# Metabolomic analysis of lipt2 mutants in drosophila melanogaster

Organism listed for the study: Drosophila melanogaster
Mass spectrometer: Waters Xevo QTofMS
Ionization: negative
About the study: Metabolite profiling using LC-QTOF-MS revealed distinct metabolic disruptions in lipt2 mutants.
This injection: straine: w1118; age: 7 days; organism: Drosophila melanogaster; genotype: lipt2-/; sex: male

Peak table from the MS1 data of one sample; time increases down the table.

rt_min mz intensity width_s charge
14.01 73.029 9.1e0 4 -
14.01 280.132 5.8e0 8 -
14.01 83.034 3.0e0 5 -
14.02 393.120 2.0e1 3 -
14.02 416.177 8.1e0 7 -
14.02 115.008 6.3e0 3 -
14.02 165.023 5.1e0 7 -
14.03 155.075 1.5e1 8 -
14.03 110.900 1.5e1 14 -
14.03 242.138 1.0e1 4 -
14.03 109.068 7.1e0 4 -
14.03 209.000 4.1e0 5 -
14.03 362.148 3.0e0 3 -
14.04 223.022 7.1e0 4 -
14.04 116.892 2.0e0 3 -
14.06 157.999 1.4e1 6 -
14.06 105.016 4.1e0 8 -
14.06 162.848 2.0e0 6 -
14.07 202.097 2.7e1 6 -
14.07 120.929 7.1e0 13 -
14.07 121.028 6.1e0 5 -
14.08 399.314 3.0e0 6 -
14.09 87.011 9.1e0 8 -
14.09 260.146 8.6e0 5 -
14.09 170.086 7.1e0 4 -
14.09 129.089 5.1e0 6 -
14.10 132.948 1.6e1 11 -
14.10 348.156 1.4e1 4 -
14.10 144.978 9.3e0 6 -
14.11 202.093 2.3e1 4 -
14.13 201.107 1.2e1 9 -
14.13 163.074 7.9e0 6 -
14.13 199.808 6.1e0 4 -
14.13 179.057 4.1e0 4 -
14.13 85.034 4.1e0 4 -
14.14 219.044 2.0e1 5 -
14.14 108.905 1.8e1 15 -
14.14 94.928 1.0e1 23 -
14.14 152.876 3.0e0 6 -
14.14 183.995 2.0e0 6 -
14.15 280.127 1.6e1 5 -
14.15 155.071 1.6e1 6 -
14.15 136.888 5.1e0 6 -
14.15 137.030 5.1e0 10 -
14.16 102.953 1.6e1 9 -
14.16 129.010 8.9e0 6 -
14.16 99.047 8.1e0 9 -
14.16 144.974 8.1e0 6 -
14.16 109.069 4.1e0 6 -
14.19 173.119 2.3e1 4 -
14.19 134.896 1.5e1 6 -
14.19 184.056 9.1e0 15 -
14.19 165.022 8.4e0 9 -
14.19 91.005 8.1e0 17 -
14.19 103.038 5.1e0 9 -
14.20 118.931 1.6e1 12 -
14.20 175.096 6.2e0 4 -
14.20 71.051 2.0e0 6 -
14.21 227.127 1.7e1 5 -
14.21 244.159 1.2e1 6 -
14.21 393.201 6.1e0 8 -
14.22 209.163 1.9e1 4 -
14.22 349.950 3.0e0 8 -
14.22 100.042 3.0e0 5 -
14.23 212.976 1.3e1 9 -
14.23 142.019 1.3e1 8 -
14.23 114.056 5.0e0 6 -
14.23 229.150 4.1e0 5 -
14.24 215.128 2.6e1 6 -
14.24 184.069 1.1e1 6 -
14.24 278.114 8.6e0 4 -
14.24 60.019 8.1e0 8 -
14.24 223.031 4.4e0 4 -
14.24 105.017 4.1e0 13 -
14.26 168.993 1.6e1 4 -
14.26 191.095 1.6e1 5 -
14.26 155.069 1.4e1 4 -
14.26 132.943 9.1e0 6 -
14.26 235.058 4.1e0 6 -
14.27 92.930 1.1e1 11 -
14.28 351.190 1.0e1 7 -
14.29 228.145 2.2e1 7 -
14.29 351.196 1.4e1 5 -
14.29 134.893 1.2e1 12 -
14.29 104.956 6.1e0 7 -
14.29 128.036 3.4e0 9 -
14.30 317.082 2.7e1 6 -
14.30 74.941 1.8e1 4 -
14.30 87.045 1.7e1 13 -
14.30 280.131 1.5e1 12 -
14.30 142.022 1.1e1 6 -
14.30 183.099 6.2e0 4 -
14.30 128.003 5.5e0 11 -
14.30 111.084 3.0e0 6 -
14.31 350.165 1.9e1 4 -
14.31 272.108 4.9e0 5 -
14.33 160.046 2.0e1 4 -
14.34 168.986 1.1e1 10 -
14.34 102.956 9.1e0 3 -
14.35 87.009 1.4e1 7 -
